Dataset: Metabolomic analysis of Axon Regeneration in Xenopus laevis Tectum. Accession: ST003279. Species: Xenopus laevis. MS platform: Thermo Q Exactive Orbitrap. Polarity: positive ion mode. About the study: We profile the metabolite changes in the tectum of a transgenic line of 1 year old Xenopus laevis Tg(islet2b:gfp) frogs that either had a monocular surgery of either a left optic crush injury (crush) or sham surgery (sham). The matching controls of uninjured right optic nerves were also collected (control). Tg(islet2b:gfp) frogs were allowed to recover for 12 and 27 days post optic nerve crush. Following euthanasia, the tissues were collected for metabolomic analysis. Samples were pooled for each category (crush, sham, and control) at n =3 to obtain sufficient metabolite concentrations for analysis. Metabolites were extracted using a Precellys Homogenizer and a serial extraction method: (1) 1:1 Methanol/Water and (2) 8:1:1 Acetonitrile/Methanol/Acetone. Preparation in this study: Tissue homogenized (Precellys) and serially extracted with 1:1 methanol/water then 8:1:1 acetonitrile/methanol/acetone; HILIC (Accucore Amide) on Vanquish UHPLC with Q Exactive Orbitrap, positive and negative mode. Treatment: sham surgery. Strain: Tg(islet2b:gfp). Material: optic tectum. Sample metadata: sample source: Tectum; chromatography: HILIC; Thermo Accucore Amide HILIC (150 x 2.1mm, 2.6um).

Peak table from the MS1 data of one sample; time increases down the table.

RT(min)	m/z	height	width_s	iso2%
13.87	713.4423	1.6e5	6	-
13.87	479.0942	1.6e5	5	-
13.87	228.1954	1.6e5	7	-
13.87	71.0820	1.6e5	7	-
13.87	173.0781	1.6e5	4	-
13.87	195.1223	1.6e5	5	-
13.87	121.9743	1.6e5	5	-
13.87	520.3310	1.5e5	7	-
13.87	226.0115	1.5e5	5	-
13.87	362.9254	1.5e5	6	-
13.87	242.2108	1.5e5	6	-
13.87	372.2581	1.5e5	7	-
13.87	350.1657	1.5e5	6	-
13.87	358.3304	1.5e5	7	-
13.87	172.1328	1.5e5	5	-
13.87	158.9638	1.4e5	7	-
13.87	183.1619	1.4e5	5	-
13.87	560.4138	1.4e5	5	-
13.87	376.3563	1.4e5	7	-
13.87	344.2938	1.4e5	7	-
13.87	158.0962	1.4e5	5	-
13.87	495.0889	1.4e5	5	-
13.87	207.2062	1.4e5	7	-
13.87	384.3460	1.4e5	6	-
13.87	142.1587	1.3e5	6	-
13.87	428.3358	1.3e5	7	-
13.87	278.2319	1.3e5	4	-
13.87	97.0400	1.3e5	6	-
13.87	157.1696	1.3e5	5	-
13.87	178.1223	1.3e5	5	-
13.87	220.2054	1.2e5	7	-
13.87	481.2606	1.2e5	6	-
13.87	329.1714	1.2e5	6	-
13.87	286.2732	1.2e5	7	-
13.87	225.1723	1.2e5	6	-
13.87	286.3096	1.2e5	6	-
13.87	109.0761	1.2e5	5	-
13.87	244.1902	1.1e5	6	-
13.87	123.0916	1.1e5	5	-
13.87	202.1433	1.1e5	6	-
13.87	210.1331	1.1e5	5	-
13.87	789.4142	1.0e5	5	-
13.87	151.1226	1.0e5	6	-
13.87	227.1247	1.0e5	7	-
13.87	403.1923	1.0e5	7	-
13.87	231.0988	9.9e4	7	-
13.87	106.0864	9.9e4	4	-
13.87	310.9118	9.7e4	6	-
13.87	230.1745	9.5e4	7	-
13.87	301.2842	9.4e4	7	-
13.87	144.1744	9.4e4	7	-
13.87	354.2840	9.2e4	5	-
13.87	326.2526	8.6e4	4	-
13.94	282.3146	8.7e5	4	-
13.94	113.1073	8.2e5	3	-
13.94	352.1813	6.4e5	4	-
13.94	256.2990	6.2e5	4	-
13.94	146.1172	5.6e5	4	-
13.94	279.0924	5.2e5	4	-
13.94	87.1002	5.1e5	4	-
13.94	300.3251	4.7e5	4	-
13.94	203.1749	4.5e5	4	-
13.94	273.1663	4.5e5	4	-
13.94	102.1279	4.4e5	4	-
13.94	342.3356	3.8e5	4	-
13.94	111.0917	3.8e5	4	-
13.94	75.1003	3.4e5	4	-
13.94	360.3612	3.2e5	4	-
13.94	324.1501	3.2e5	4	-
13.94	263.0881	2.7e5	4	-
13.94	132.1017	2.7e5	4	-
13.94	125.1072	2.5e5	4	-
13.94	153.1382	2.3e5	4	-
13.94	95.0606	2.3e5	5	-
13.94	100.1123	2.2e5	4	-
13.94	296.2938	2.1e5	4	-
13.94	81.0452	2.1e5	4	-
13.94	353.1442	2.1e5	4	-
13.94	217.1041	2.1e5	4	-
13.94	313.1974	2.0e5	4	-
13.94	87.0920	1.9e5	3	-
13.94	130.1588	1.7e5	4	-
13.94	155.1441	1.7e5	4	-
13.94	103.0949	1.7e5	4	-
13.94	346.3093	1.7e5	4	-
13.94	116.1070	1.6e5	4	-
13.94	620.4349	1.5e5	4	-
13.94	139.1226	1.5e5	4	-
13.94	312.2886	1.5e5	4	-
13.94	121.0162	1.4e5	5	-
13.94	305.1561	1.4e5	4	-
13.94	215.1248	1.4e5	4	-
13.94	576.4089	1.4e5	4	-
13.94	597.3380	1.4e5	4	-
13.94	337.1453	1.4e5	4	-
13.94	261.1300	1.3e5	4	-
13.94	123.0790	1.3e5	4	-
13.94	553.3120	1.3e5	4	-
13.94	641.3640	1.3e5	4	-
13.94	532.3826	1.2e5	4	-
